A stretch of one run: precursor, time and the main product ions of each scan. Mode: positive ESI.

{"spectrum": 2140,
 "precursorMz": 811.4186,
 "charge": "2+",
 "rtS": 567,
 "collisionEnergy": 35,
 "productMz": [666.2910, 666.9565, 680.2650, 680.9745, 722.8276, 723.5045, 728.0870, 736.7921, 737.4749, 788.3233, 789.0721, 793.5681, 802.0406, 1066.5012, 1164.4851, 1165.5060, 1166.5857, 1222.5392],
 "i": [110, 55, 484, 144, 136, 54, 58, 1000, 321, 125, 83, 107, 48, 87, 62, 167, 59, 102]}

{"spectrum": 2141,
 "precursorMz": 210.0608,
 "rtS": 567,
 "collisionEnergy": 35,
 "productMz": [174.9415, 192.9487],
 "i": [62, 1000]}

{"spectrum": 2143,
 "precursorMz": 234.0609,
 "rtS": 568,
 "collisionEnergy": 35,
 "productMz": [119.0641, 126.1190, 138.1026, 146.1612, 147.0740, 148.0421, 159.1794, 163.0450, 169.9156, 172.1413, 179.9488, 186.0020, 188.0797, 190.0532, 192.9953, 197.2306, 198.1197, 206.0454, 207.0219, 216.0665, 219.0752, 225.1137],
 "i": [52, 55, 58, 90, 92, 73, 73, 88, 44, 189, 48, 80, 319, 239, 555, 57, 141, 852, 62, 1000, 101, 124]}

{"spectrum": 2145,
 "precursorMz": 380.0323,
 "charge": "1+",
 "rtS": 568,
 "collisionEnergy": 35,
 "productMz": [311.9286],
 "i": [1000]}

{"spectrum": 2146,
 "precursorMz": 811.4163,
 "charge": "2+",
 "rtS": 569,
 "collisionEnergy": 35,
 "productMz": [666.2339, 680.2675, 680.9991, 722.8498, 723.6062, 736.7826, 737.4642, 788.4957, 793.3746, 793.9952, 1065.4236, 1066.4750, 1164.4644, 1165.5261, 1166.4882, 1221.7533, 1222.5883],
 "i": [163, 421, 142, 127, 53, 1000, 277, 271, 44, 97, 51, 66, 89, 238, 74, 48, 76]}

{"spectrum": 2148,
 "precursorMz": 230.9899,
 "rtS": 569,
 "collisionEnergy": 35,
 "productMz": [80.0341, 81.0664, 107.0910, 121.1304, 149.0594, 150.1165, 159.0615, 170.8498, 172.0794, 173.1151, 185.0305, 187.1182, 189.0970, 190.1603, 195.0240, 198.9823, 203.1107, 208.0385, 209.0146, 212.2467, 213.0713, 214.2438],
 "i": [146, 88, 84, 74, 167, 117, 171, 192, 179, 171, 158, 1000, 383, 312, 123, 212, 719, 58, 272, 54, 762, 166]}

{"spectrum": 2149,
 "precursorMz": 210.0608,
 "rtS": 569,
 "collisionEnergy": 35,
 "productMz": [175.0870, 192.8917],
 "i": [56, 1000]}

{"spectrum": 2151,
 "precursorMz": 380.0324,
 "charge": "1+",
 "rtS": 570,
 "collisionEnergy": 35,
 "productMz": [311.9121],
 "i": [1000]}

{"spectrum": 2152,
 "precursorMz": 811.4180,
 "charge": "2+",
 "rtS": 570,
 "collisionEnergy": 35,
 "productMz": [666.1933, 666.9130, 680.2469, 680.9876, 722.8608, 723.6735, 728.1651, 736.9050, 737.9258, 788.2938, 789.0675, 793.5842, 802.1778, 1066.4939, 1164.4587, 1165.5464, 1166.5161, 1221.5648, 1222.5143],
 "i": [110, 43, 417, 115, 100, 47, 44, 1000, 65, 133, 65, 47, 52, 69, 59, 142, 50, 47, 57]}

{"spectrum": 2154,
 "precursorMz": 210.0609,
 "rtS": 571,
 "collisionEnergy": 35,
 "productMz": [174.9231, 192.9530],
 "i": [53, 1000]}

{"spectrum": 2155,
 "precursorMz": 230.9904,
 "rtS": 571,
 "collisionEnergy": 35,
 "productMz": [109.1491, 129.1412, 134.8928, 139.0658, 144.9504, 146.9791, 157.0440, 159.0302, 162.9392, 172.0297, 185.1215, 186.9521, 189.0336, 190.0572, 195.0553, 199.1603, 202.8425, 212.1452, 212.9335, 214.1741, 215.2382, 221.7864],
 "i": [125, 223, 261, 143, 208, 411, 353, 117, 164, 285, 156, 888, 155, 674, 210, 346, 176, 337, 1000, 134, 383, 251]}

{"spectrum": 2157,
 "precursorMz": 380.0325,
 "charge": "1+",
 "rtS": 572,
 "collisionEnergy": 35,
 "productMz": [311.9224],
 "i": [1000]}

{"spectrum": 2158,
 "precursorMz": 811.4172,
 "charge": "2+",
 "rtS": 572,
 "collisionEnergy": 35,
 "productMz": [666.1838, 680.3974, 722.9625, 736.9221, 788.5046, 793.6740, 1066.4255, 1164.5471, 1165.5270, 1166.5154, 1222.6387],
 "i": [113, 487, 126, 1000, 140, 68, 59, 61, 145, 65, 62]}

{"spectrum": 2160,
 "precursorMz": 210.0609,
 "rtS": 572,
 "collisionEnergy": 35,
 "productMz": [175.0704, 192.9217],
 "i": [54, 1000]}

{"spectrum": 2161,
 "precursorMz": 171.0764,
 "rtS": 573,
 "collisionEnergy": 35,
 "productMz": [123.0681, 124.9948, 150.8703, 153.0963, 154.1455, 154.8585, 157.0336, 159.0567, 162.1758],
 "i": [63, 425, 216, 1000, 385, 55, 104, 161, 137]}

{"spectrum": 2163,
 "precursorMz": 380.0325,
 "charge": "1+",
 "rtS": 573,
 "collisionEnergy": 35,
 "productMz": [311.9301],
 "i": [1000]}

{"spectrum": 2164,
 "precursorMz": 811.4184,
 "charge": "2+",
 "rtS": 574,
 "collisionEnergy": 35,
 "productMz": [666.5554, 680.4138, 722.9395, 736.8067, 737.5644, 788.5515, 793.6958, 1066.4607, 1164.4666, 1165.4966, 1166.5857, 1222.5404],
 "i": [113, 564, 190, 1000, 241, 222, 103, 70, 68, 196, 81, 92]}

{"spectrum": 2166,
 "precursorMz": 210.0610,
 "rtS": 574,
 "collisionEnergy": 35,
 "productMz": [175.0532, 192.9312],
 "i": [57, 1000]}

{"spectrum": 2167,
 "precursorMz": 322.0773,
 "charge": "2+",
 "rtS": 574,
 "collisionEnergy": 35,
 "productMz": [130.1395, 193.0138, 275.9663],
 "i": [1000, 79, 60]}

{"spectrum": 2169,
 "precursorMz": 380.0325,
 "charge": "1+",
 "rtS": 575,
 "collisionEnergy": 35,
 "productMz": [311.9253],
 "i": [1000]}

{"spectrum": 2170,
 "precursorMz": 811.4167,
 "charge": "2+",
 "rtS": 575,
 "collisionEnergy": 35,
 "productMz": [666.2182, 666.9560, 680.1740, 680.8973, 722.7591, 723.5446, 727.8895, 728.6240, 736.7610, 737.4621, 788.3424, 789.0390, 793.1398, 794.0313, 1065.4784, 1066.4482, 1164.6302, 1165.5789, 1166.5182, 1221.5901, 1222.5251],
 "i": [146, 52, 537, 149, 130, 60, 42, 47, 1000, 293, 206, 80, 42, 111, 56, 80, 112, 196, 60, 46, 98]}

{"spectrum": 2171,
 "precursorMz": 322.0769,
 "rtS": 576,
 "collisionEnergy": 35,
 "productMz": [130.0728, 193.0819, 276.1017, 304.1205],
 "i": [1000, 61, 50, 95]}

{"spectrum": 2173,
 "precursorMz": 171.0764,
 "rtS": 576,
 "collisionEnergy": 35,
 "productMz": [71.9901, 89.0430, 108.9945, 139.1161, 142.9415, 153.1025],
 "i": [148, 1000, 42, 61, 94, 160]}

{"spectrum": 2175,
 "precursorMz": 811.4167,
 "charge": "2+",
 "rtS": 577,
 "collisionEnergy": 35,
 "productMz": [666.1541, 680.3669, 722.9576, 728.1240, 736.9097, 737.8823, 788.4930, 793.5933, 1065.4030, 1066.3921, 1164.4219, 1165.5134, 1222.6599],
 "i": [101, 548, 159, 79, 1000, 56, 169, 105, 44, 59, 75, 179, 75]}

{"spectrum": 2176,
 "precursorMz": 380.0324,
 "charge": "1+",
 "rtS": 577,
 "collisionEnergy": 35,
 "productMz": [311.9550],
 "i": [1000]}

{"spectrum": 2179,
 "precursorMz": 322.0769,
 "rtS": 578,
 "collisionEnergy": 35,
 "productMz": [130.0310, 193.0451, 304.1339],
 "i": [1000, 58, 54]}

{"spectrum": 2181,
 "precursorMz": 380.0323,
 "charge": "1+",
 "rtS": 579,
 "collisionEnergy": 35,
 "productMz": [311.9733],
 "i": [1000]}

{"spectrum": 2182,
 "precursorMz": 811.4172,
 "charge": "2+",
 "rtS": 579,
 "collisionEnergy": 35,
 "productMz": [666.1822, 679.8240, 680.4836, 723.1085, 728.5338, 736.9276, 737.9292, 788.5281, 793.3105, 794.0056, 802.1281, 1066.4569, 1164.5071, 1165.5090, 1166.4832, 1222.5073],
 "i": [95, 94, 407, 109, 43, 1000, 58, 207, 51, 70, 41, 64, 84, 157, 71, 62]}

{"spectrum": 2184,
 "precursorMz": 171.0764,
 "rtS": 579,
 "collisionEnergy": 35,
 "productMz": [71.9979, 80.8801, 84.8752, 97.1054, 99.0564, 107.0135, 109.1139, 111.1379, 127.0901, 139.0630, 142.8954],
 "i": [1000, 80, 64, 151, 215, 137, 191, 410, 203, 172, 494]}

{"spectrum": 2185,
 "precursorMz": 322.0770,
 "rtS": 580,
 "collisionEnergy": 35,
 "productMz": [130.0752, 193.0832, 276.1311, 304.0322],
 "i": [1000, 64, 45, 45]}

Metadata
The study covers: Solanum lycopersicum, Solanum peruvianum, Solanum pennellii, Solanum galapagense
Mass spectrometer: LTQ-FT (Thermo Fisher Scientific)
Run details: tissue: fruit; organism: Solanum lycopersicum; cultivar: Micro-Tom
Study: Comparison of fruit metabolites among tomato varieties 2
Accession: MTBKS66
